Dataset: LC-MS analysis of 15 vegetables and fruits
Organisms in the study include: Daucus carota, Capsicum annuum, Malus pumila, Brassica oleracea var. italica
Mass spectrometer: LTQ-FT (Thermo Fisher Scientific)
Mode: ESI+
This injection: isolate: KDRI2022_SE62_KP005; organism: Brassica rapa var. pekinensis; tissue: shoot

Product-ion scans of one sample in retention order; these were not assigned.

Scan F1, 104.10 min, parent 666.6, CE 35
m/z,I
649.6,1000
579.5,613
635.5,604
311.2,565
636.3,527
565.6,509
632.8,504
649.0,395
604.3,376
465.3,342
618.5,332
599.8,289
354.9,280
622.4,244
617.7,228
600.7,219
507.5,195
593.2,177
607.2,176
433.4,172
650.9,170
417.4,164
319.2,157
477.2,157
434.5,153
549.2,151
621.2,147
623.2,144

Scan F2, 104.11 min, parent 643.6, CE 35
m/z,I
625.5,1000
335.3,878
585.5,448
336.6,326
393.6,263
370.7,259
594.3,194
583.3,177
453.3,173
407.2,161
284.3,156
576.1,154
322.3,150
200.1,136
593.5,127
634.0,127
493.4,126
535.8,122
497.2,111
209.1,109
626.6,107
445.7,103
239.0,99
281.2,99
557.4,98
446.3,95
286.5,88
356.1,87

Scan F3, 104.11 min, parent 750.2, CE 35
m/z,I
731.6,1000
700.7,743
703.6,416
303.4,363
532.2,333
717.7,328
689.9,317
645.5,308
683.7,284
682.2,258
648.4,257
517.5,246
617.4,229
714.0,225
732.6,219
718.5,216
631.7,203
665.5,194
701.5,184
691.3,172
629.5,152
543.4,149
515.4,139
687.3,130
301.1,129
464.4,129
698.3,129
683.0,123

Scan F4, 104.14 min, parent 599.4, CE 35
m/z,I
507.4,1000
581.4,604
221.0,283
377.3,123
391.3,122
209.2,116
563.4,93
364.3,86
207.0,77
299.3,72
419.4,69
441.2,67
313.3,66
431.2,63
289.2,50
387.3,50
415.3,49
281.2,48
259.1,47
489.4,46
237.2,45
427.3,45
251.1,45
223.1,43
423.5,42
417.3,41
493.5,41
331.2,40

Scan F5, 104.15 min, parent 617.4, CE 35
m/z,I
599.4,1000
559.4,170
581.3,141
391.3,101
286.2,85
335.4,85
563.7,83
221.0,82
519.4,79
409.3,79
525.6,76
507.5,69
557.5,69
431.0,68
425.6,62
353.3,57
515.6,56
582.1,54
313.3,51
360.2,50
571.5,50
237.1,49
340.6,49
309.3,47
373.3,47
529.6,46
465.4,44
450.3,44

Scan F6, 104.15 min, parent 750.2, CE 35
m/z,I
731.5,1000
700.4,499
689.5,267
713.4,239
718.4,236
714.3,217
443.3,212
664.8,206
732.5,190
675.3,159
719.8,159
545.5,146
577.7,141
701.3,140
686.5,112
265.1,111
510.4,106
660.1,104
672.6,97
683.4,93
385.7,92
691.6,90
401.2,89
393.9,87
503.3,83
690.4,82
633.1,80
635.8,80

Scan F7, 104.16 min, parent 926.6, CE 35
m/z,I
909.5,1000
890.7,827
657.9,664
908.6,651
347.3,618
747.3,576
675.0,576
663.4,482
662.5,446
593.4,446
738.6,430
746.2,403
840.4,339
850.3,339
907.7,329
358.3,317
740.6,308
683.9,305
496.6,284
764.8,268
896.7,255
644.5,246
638.1,242
584.8,232
717.6,232
520.7,223
867.1,221
864.8,212

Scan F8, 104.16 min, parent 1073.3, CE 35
m/z,I
1006.0,1000
902.3,999
605.4,969
1014.1,870
999.6,840
1039.3,724
1054.7,681
880.6,663
1029.1,561
1015.9,554
843.1,540
881.2,533
679.5,510
923.2,493
954.3,469
751.3,463
1038.4,452
756.7,449
823.3,432
1040.8,422
1010.7,418
455.6,389
687.6,386
712.5,296
724.7,283
539.5,282
727.8,279
1005.2,251

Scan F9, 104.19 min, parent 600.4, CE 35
m/z,I
582.4,1000
520.3,907
508.4,636
221.1,511
581.6,489
352.4,486
507.4,395
237.2,334
325.3,252
365.6,211
564.5,171
286.3,167
378.4,167
502.3,165
583.3,151
392.3,145
299.2,143
585.4,135
544.4,126
313.3,122
303.2,121
203.0,112
311.3,106
388.5,105
442.5,103
420.3,102
374.3,101
387.3,99

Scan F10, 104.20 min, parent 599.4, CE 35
m/z,I
507.4,1000
581.5,616
221.1,419
419.3,249
391.2,235
377.2,140
209.2,130
580.8,130
431.3,126
441.3,124
365.3,121
413.4,117
563.4,116
387.2,111
181.1,102
223.1,97
299.4,92
207.0,91
379.4,90
401.3,84
311.2,81
235.1,81
281.2,81
375.3,78
399.2,76
287.1,74
541.4,74
525.4,73

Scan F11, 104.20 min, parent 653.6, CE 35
m/z,I
383.3,1000
635.4,792
389.2,314
401.1,279
215.0,265
369.3,246
586.3,212
333.2,209
353.2,195
604.3,186
355.3,166
200.9,157
341.3,146
603.2,145
579.2,138
218.9,134
593.4,129
359.1,120
607.3,94
621.4,91
371.4,91
433.5,84
203.0,75
373.4,74
243.1,72
406.5,70
407.2,64
638.3,60

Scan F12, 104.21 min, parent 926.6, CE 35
m/z,I
807.3,1000
908.4,765
567.8,705
894.2,692
861.4,577
881.0,521
349.4,514
705.7,486
446.8,443
652.5,437
734.4,413
889.5,384
890.5,384
824.6,368
770.2,354
868.7,326
670.5,312
837.4,310
712.5,303
756.0,281
590.5,258
432.6,253
826.8,240
674.6,239
650.5,239
385.5,237
926.7,237
407.2,179

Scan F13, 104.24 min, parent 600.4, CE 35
m/z,I
582.4,1000
520.4,771
221.0,448
508.4,445
352.2,361
507.2,281
325.3,260
365.2,222
581.6,208
388.2,197
392.5,196
567.7,191
391.0,188
551.1,187
564.5,165
208.1,148
286.1,144
303.1,142
210.0,135
420.4,135
237.0,131
377.4,129
212.3,115
274.2,113
389.5,111
261.1,111
366.3,110
311.2,106

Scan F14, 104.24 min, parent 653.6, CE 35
m/z,I
383.4,1000
635.5,801
401.2,302
406.7,242
219.1,240
355.4,204
634.8,171
604.4,171
389.2,156
603.3,155
579.3,136
333.3,130
369.5,128
215.1,127
621.6,126
201.0,124
327.4,122
323.2,118
622.5,114
544.1,95
608.4,92
187.0,89
205.0,89
267.0,74
591.6,72
610.3,72
618.9,70
567.3,67

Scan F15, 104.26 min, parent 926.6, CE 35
m/z,I
908.3,1000
926.8,704
838.5,608
570.8,496
696.9,481
711.3,360
585.3,334
907.6,329
784.2,284
852.7,284
858.4,283
776.3,253
430.3,211
551.6,208
656.1,202
741.4,202
881.9,169
879.9,149
868.0,148
684.8,121
630.5,117
286.8,86

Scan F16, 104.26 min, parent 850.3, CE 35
m/z,I
800.6,1000
831.9,1000
805.3,632
803.6,625
782.8,480
789.5,475
399.2,463
563.3,414
547.3,409
381.4,393
498.7,367
425.0,319
818.6,311
474.7,299
567.5,291
785.6,285
519.5,284
677.3,279
814.7,274
588.8,271
607.9,271
376.1,245
775.8,227
735.9,226
772.3,215
598.8,214
636.4,209
409.7,203

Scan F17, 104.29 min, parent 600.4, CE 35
m/z,I
582.2,1000
520.5,583
221.1,520
508.4,370
551.3,315
507.4,298
583.3,268
352.2,231
519.6,212
207.0,203
222.1,173
567.4,144
463.5,143
564.8,127
420.2,121
286.2,120
569.1,115
540.5,110
223.2,109
515.3,108
311.4,105
392.3,105
234.0,100
250.1,100
195.0,98
408.3,97
219.0,95
542.4,94

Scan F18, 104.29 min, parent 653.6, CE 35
m/z,I
383.2,1000
635.6,610
401.4,363
634.9,305
604.5,282
201.0,202
603.3,190
521.3,143
219.0,142
389.4,134
355.1,132
617.5,128
595.1,124
369.3,115
373.1,111
229.1,109
331.0,107
341.4,104
313.3,103
565.3,102
619.2,101
586.3,89
305.5,87
333.3,85
371.3,84
593.2,83
377.3,82
407.1,81

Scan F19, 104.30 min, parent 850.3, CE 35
m/z,I
832.7,1000
800.6,715
789.6,631
818.4,592
370.9,516
673.3,460
782.7,413
595.7,393
831.6,387
719.7,381
325.1,372
429.4,346
545.0,341
281.2,284
772.4,283
692.4,274
608.9,253
723.2,251
355.1,248
761.2,242
585.9,239
555.9,239
346.9,236
502.7,229
421.2,227
415.4,220
805.1,218
445.3,203

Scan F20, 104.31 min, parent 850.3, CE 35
m/z,I
801.5,1000
765.6,559
833.4,498
783.7,492
769.7,357
832.1,288
773.5,208
669.5,182
792.5,167
741.4,162
465.3,149
751.7,144
247.1,144
523.1,143
719.9,142
703.7,130
372.4,129
723.7,123
701.5,117
663.5,112
411.4,104
583.1,94
419.3,91
283.1,89
748.5,88
725.7,85
430.1,83
560.6,83

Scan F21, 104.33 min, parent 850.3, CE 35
m/z,I
761.6,1000
814.4,625
831.6,615
832.7,357
354.9,347
815.4,308
786.3,251
622.6,232
279.0,229
850.0,225
461.5,225
800.8,211
833.5,199
791.5,197
381.3,195
677.6,186
601.4,182
789.4,176
429.0,161
804.7,161
465.5,155
341.1,153
596.5,151
603.4,146
818.9,146
427.4,145
716.5,142
267.1,142

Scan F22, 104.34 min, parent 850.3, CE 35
m/z,I
801.4,1000
833.4,579
832.6,389
783.5,357
697.4,237
713.6,237
765.6,226
357.5,212
607.3,204
624.6,201
644.7,197
741.5,193
804.6,191
769.7,189
807.4,185
762.5,177
465.2,172
723.7,154
748.1,146
776.4,143
706.4,143
413.2,139
632.4,139
325.2,136
773.6,131
282.3,131
311.1,124
575.3,122

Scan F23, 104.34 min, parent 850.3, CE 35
m/z,I
834.0,1000
802.3,803
784.8,436
766.0,230
766.7,194
787.6,194
807.6,186
689.4,183
788.6,175
774.4,174
680.5,170
351.3,164
751.7,163
790.7,151
460.4,150
738.7,148
801.1,147
266.2,143
557.7,143
661.6,139
251.9,136
703.6,135
543.4,132
637.2,131
272.2,127
531.5,127
333.2,127
450.3,123

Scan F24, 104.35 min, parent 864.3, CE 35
m/z,I
355.0,1000
371.0,451
341.1,314
281.0,314
445.1,242
325.0,221
814.6,190
845.7,172
429.0,158
265.1,136
267.0,124
813.9,110
495.4,104
249.0,103
803.4,100
414.9,97
250.9,94
475.6,93
733.5,91
503.2,90
846.5,89
703.4,89
800.3,86
279.0,83
743.6,81
799.2,81
778.6,81
776.5,77

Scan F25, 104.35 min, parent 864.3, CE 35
m/z,I
355.1,1000
281.0,703
370.9,617
815.4,592
372.0,491
502.7,467
356.0,449
797.5,429
281.9,410
846.6,397
777.3,338
429.9,314
429.0,247
599.4,230
446.1,225
547.6,211
753.6,181
633.1,171
267.0,168
518.3,163
341.2,156
734.6,153
677.4,151
298.4,146
445.3,142
756.1,141
326.0,140
833.4,138

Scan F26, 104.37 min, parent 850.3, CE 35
m/z,I
801.3,1000
819.5,979
783.5,768
765.4,744
581.4,441
755.4,363
592.8,360
766.1,345
299.3,333
776.5,310
428.9,299
651.5,299
501.1,269
667.8,258
701.6,249
615.5,245
833.7,238
788.8,234
814.8,213
749.6,207
475.1,201
643.8,191
796.8,182
686.9,177
753.5,175
445.6,175
787.1,173
713.5,168

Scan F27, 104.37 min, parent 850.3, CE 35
m/z,I
833.7,1000
784.5,945
802.6,865
737.7,615
678.3,587
312.2,583
479.4,536
751.7,502
775.6,498
774.5,461
817.3,455
816.6,436
763.2,412
327.1,405
820.5,394
766.7,352
680.2,350
742.6,347
699.4,303
713.4,300
805.6,297
283.2,295
818.5,292
788.4,290
357.1,281
589.2,275
559.2,272
623.4,247

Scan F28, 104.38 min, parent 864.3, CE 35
m/z,I
355.2,1000
814.4,524
370.9,460
445.0,346
428.9,323
341.0,263
297.0,208
267.0,201
845.8,196
281.3,178
280.7,162
796.5,154
250.9,122
420.0,119
818.0,101
789.2,87
265.1,83
488.8,76
599.5,76
523.4,72
787.5,72
415.1,66
518.6,65
475.5,63
560.5,61
761.5,58
547.3,57
717.5,56

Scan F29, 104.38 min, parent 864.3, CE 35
m/z,I
355.0,1000
371.0,840
445.0,796
356.0,536
815.4,522
281.1,458
779.6,393
268.1,379
372.0,373
267.1,305
833.4,294
265.0,248
801.9,246
342.1,206
847.5,193
445.9,184
326.1,184
563.4,167
797.6,165
441.2,156
428.9,146
830.1,143
757.3,141
816.1,131
747.5,121
285.0,119
658.9,115
429.9,113

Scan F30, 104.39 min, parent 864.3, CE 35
m/z,I
355.1,1000
816.4,375
447.0,349
356.1,267
372.4,260
357.1,250
269.0,248
281.0,238
429.2,231
371.1,224
341.0,212
503.8,199
342.1,196
798.7,179
830.6,154
326.9,151
834.9,146
429.9,143
251.0,134
665.5,122
268.2,118
631.5,116
343.0,109
397.2,109
578.9,107
283.1,91
770.4,89
267.1,86

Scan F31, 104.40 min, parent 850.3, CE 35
m/z,I
755.7,1000
833.4,954
784.2,944
770.4,888
760.4,873
738.4,800
722.0,797
766.5,792
801.5,791
816.3,705
834.6,618
842.3,607
835.7,605
784.9,579
820.4,572
617.4,552
578.7,551
802.3,548
379.2,547
806.5,540
281.2,537
807.9,524
795.7,447
530.2,427
791.5,411
731.2,388
607.5,383
592.3,381

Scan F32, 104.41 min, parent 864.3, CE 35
m/z,I
355.1,1000
281.0,474
429.0,355
371.0,333
341.1,330
445.0,328
266.9,269
502.8,241
814.5,213
800.5,150
845.7,140
773.8,139
324.9,132
367.0,83
717.7,79
829.0,71
786.8,65
249.0,62
394.5,61
796.6,57
265.1,56
653.8,55
518.9,54
493.3,52
715.7,49
828.2,47
755.4,46
299.0,45

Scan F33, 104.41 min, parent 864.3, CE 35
m/z,I
355.1,1000
370.9,683
445.0,488
815.4,477
281.1,464
356.0,441
372.0,412
341.1,328
430.2,308
267.0,285
502.7,270
797.4,226
445.9,214
504.0,169
801.3,168
689.6,147
342.0,143
737.6,130
716.1,121
284.8,118
268.1,117
429.0,116
249.0,104
326.3,100
730.3,86
597.6,86
282.1,80
728.0,77

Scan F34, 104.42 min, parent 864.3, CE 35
m/z,I
355.1,1000
356.2,545
281.1,444
357.1,428
371.0,375
341.0,371
266.9,349
446.7,245
373.1,238
445.4,225
798.4,221
816.3,216
251.0,207
431.1,197
283.1,188
429.1,174
847.8,157
326.2,146
791.6,142
779.0,142
324.9,129
268.9,126
267.8,125
382.1,116
282.2,114
372.1,112
358.8,109
834.7,105

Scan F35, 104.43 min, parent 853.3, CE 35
m/z,I
785.6,1000
834.5,632
803.4,384
566.7,325
739.7,322
623.4,297
385.3,236
835.7,230
713.7,229
821.5,228
409.4,223
765.5,220
718.5,220
459.4,218
793.3,209
725.5,188
286.8,188
771.4,154
645.7,153
336.8,150
601.5,148
723.7,144
442.4,140
558.0,138
775.5,132
818.4,132
717.7,131
791.2,131

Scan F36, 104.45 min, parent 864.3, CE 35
m/z,I
355.0,1000
357.0,467
341.0,437
356.0,429
281.1,305
445.0,260
327.1,245
847.8,230
429.1,228
372.0,194
269.0,188
282.0,179
343.1,173
431.1,171
266.9,155
798.6,149
371.0,144
268.0,142
505.1,132
283.1,130
817.0,113
298.5,107
520.8,106
834.3,102
506.7,94
765.6,84
668.8,81
296.7,81

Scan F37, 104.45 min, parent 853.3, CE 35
m/z,I
803.5,1000
763.6,391
795.6,375
834.5,357
559.6,356
779.3,331
817.6,330
375.3,330
775.3,299
707.4,299
767.9,282
753.9,270
575.2,256
773.3,243
519.1,243
751.4,241
644.4,233
769.5,227
671.3,225
761.3,223
601.6,212
408.3,196
785.3,195
685.6,187
739.3,183
430.0,181
447.2,177
793.3,176

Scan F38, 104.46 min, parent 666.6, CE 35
m/z,I
618.4,1000
649.4,800
636.1,631
311.4,430
617.5,355
477.3,307
389.5,293
199.9,240
650.3,234
405.2,213
421.6,197
435.1,195
417.4,193
623.6,182
535.3,181
526.4,177
385.3,169
600.3,169
499.4,161
579.7,160
343.2,158
604.1,157
621.5,155
563.3,153
381.4,135
337.2,134
616.4,129
631.4,126

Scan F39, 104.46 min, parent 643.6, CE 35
m/z,I
335.5,1000
585.5,436
625.5,426
594.3,252
336.3,215
253.4,156
377.2,147
435.4,127
223.1,124
444.4,115
611.4,105
599.6,105
453.3,102
308.4,89
301.3,89
337.3,88
266.9,85
518.1,81
556.2,79
306.6,77
383.2,75
607.3,74
330.1,73
555.4,72
369.2,68
252.5,68
548.1,67
583.5,67

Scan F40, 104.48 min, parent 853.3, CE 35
m/z,I
785.6,1000
807.3,704
834.6,701
816.7,572
835.6,526
767.8,449
512.8,397
543.2,368
623.6,356
269.2,322
645.7,321
490.7,272
681.5,266
680.8,261
678.7,233
786.9,222
685.2,222
749.5,219
777.7,219
575.5,219
522.2,207
744.6,206
661.7,201
803.3,197
547.3,191
337.3,188
416.2,186
720.5,185

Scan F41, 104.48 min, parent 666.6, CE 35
m/z,I
617.3,1000
648.5,654
634.4,606
599.4,535
649.4,375
635.4,362
620.5,303
603.5,302
283.4,168
609.1,158
666.6,153
289.4,140
475.1,139
349.4,118
630.4,93
337.1,82
359.3,76
569.4,73
304.3,71
591.6,71
516.7,65
581.5,65
592.7,63
595.8,63
361.2,61
511.1,61
621.4,61
435.3,61

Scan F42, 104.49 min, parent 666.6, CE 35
m/z,I
649.4,1000
604.5,433
635.5,343
632.9,318
593.4,287
636.5,283
631.1,245
579.2,231
618.5,216
617.6,196
650.5,186
518.8,174
489.5,174
326.1,126
431.1,121
202.1,119
574.9,118
600.5,117
547.3,115
516.6,109
565.5,95
509.6,94
421.3,91
419.2,86
418.2,86
387.2,83
585.0,82
561.4,76

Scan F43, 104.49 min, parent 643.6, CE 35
m/z,I
335.4,1000
625.4,480
594.3,427
568.8,334
612.2,272
336.3,216
597.5,205
599.3,204
611.3,179
267.2,171
371.2,171
586.0,170
585.3,168
372.1,160
446.0,151
453.4,142
294.0,140
643.6,135
295.1,132
325.2,128
475.5,125
476.4,123
470.3,121
285.9,111
215.1,108
265.9,103
583.2,101
301.4,97

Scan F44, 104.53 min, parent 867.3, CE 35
m/z,I
355.0,1000
817.7,682
356.1,667
356.9,589
282.2,483
371.0,404
283.1,396
430.2,354
816.9,310
281.0,307
358.1,299
267.0,269
342.9,228
448.1,224
848.4,219
269.2,192
431.0,187
372.1,184
445.9,174
446.9,165
373.9,162
799.7,160
328.0,157
373.1,157
520.6,152
505.1,150
445.3,148
504.3,140

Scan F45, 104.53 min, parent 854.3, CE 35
m/z,I
663.3,1000
722.0,854
835.7,839
753.6,734
796.2,731
786.5,692
827.0,602
614.7,571
363.9,467
280.8,439
517.2,420
535.6,420
576.3,420
768.4,398
651.5,368
369.0,364
351.1,363
810.0,359
681.7,339
705.3,339
355.3,328
699.6,327
259.1,318
739.3,318
738.3,314
605.4,308
779.7,298
559.3,289

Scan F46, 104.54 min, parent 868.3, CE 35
m/z,I
357.1,1000
818.5,421
849.6,346
283.0,338
355.1,327
800.3,312
781.5,279
343.1,264
266.9,254
505.1,252
355.9,249
268.1,215
445.0,198
372.4,182
281.6,180
769.3,173
280.7,171
807.2,155
566.3,150
447.1,146
342.1,144
833.6,142
341.0,133
850.9,130
285.0,124
375.1,123
284.1,118
772.7,118

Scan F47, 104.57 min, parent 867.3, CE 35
m/z,I
355.1,1000
357.0,999
356.0,702
281.0,680
431.1,470
341.0,428
358.1,414
371.9,349
269.0,337
447.0,330
267.0,318
430.2,308
326.9,303
251.0,299
282.9,282
429.0,281
448.0,262
785.4,258
344.1,239
282.1,239
799.5,226
817.5,226
505.0,223
444.9,222
284.2,212
816.6,211
373.9,192
371.1,182

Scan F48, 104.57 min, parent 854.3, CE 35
m/z,I
835.6,1000
548.5,556
516.3,534
356.2,482
819.4,423
569.5,345
670.7,335
786.7,333
705.6,325
779.5,312
473.4,284
723.2,281
693.3,272
355.1,271
854.5,265
754.4,259
822.1,249
686.3,239
489.3,226
626.0,217
707.0,217
768.8,217
679.6,210
409.3,208
263.5,197
630.4,197
683.7,192
487.4,186

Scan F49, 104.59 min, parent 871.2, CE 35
m/z,I
813.8,1000
853.6,647
827.7,372
639.4,309
358.0,270
287.0,256
347.6,226
783.6,218
835.7,212
581.9,203
534.2,202
726.8,197
479.4,192
786.5,188
644.4,187
613.2,174
840.4,146
461.5,146
625.4,140
341.1,139
771.4,138
762.2,136
248.9,134
605.3,134
839.6,133
519.2,125
487.2,125
277.3,120

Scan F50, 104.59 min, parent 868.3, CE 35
m/z,I
357.2,1000
818.6,765
354.9,744
343.1,649
359.1,562
358.0,550
356.2,538
817.5,531
284.1,515
372.9,465
266.9,405
281.1,392
370.8,370
849.5,365
371.9,336
281.9,290
283.1,267
433.2,260
800.4,252
432.1,243
431.1,242
374.0,229
727.8,219
269.2,216
446.9,201
327.0,193
726.2,189
490.7,182

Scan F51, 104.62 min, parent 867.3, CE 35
m/z,I
357.0,1000
355.0,751
356.0,575
371.1,488
283.1,398
269.0,342
373.0,332
447.0,318
281.1,295
817.4,289
358.1,281
266.9,247
343.1,239
445.9,234
429.0,220
342.0,218
372.0,211
816.5,210
445.0,199
430.0,186
341.2,178
505.0,177
251.0,170
430.9,135
326.2,134
432.0,133
282.1,125
502.8,106
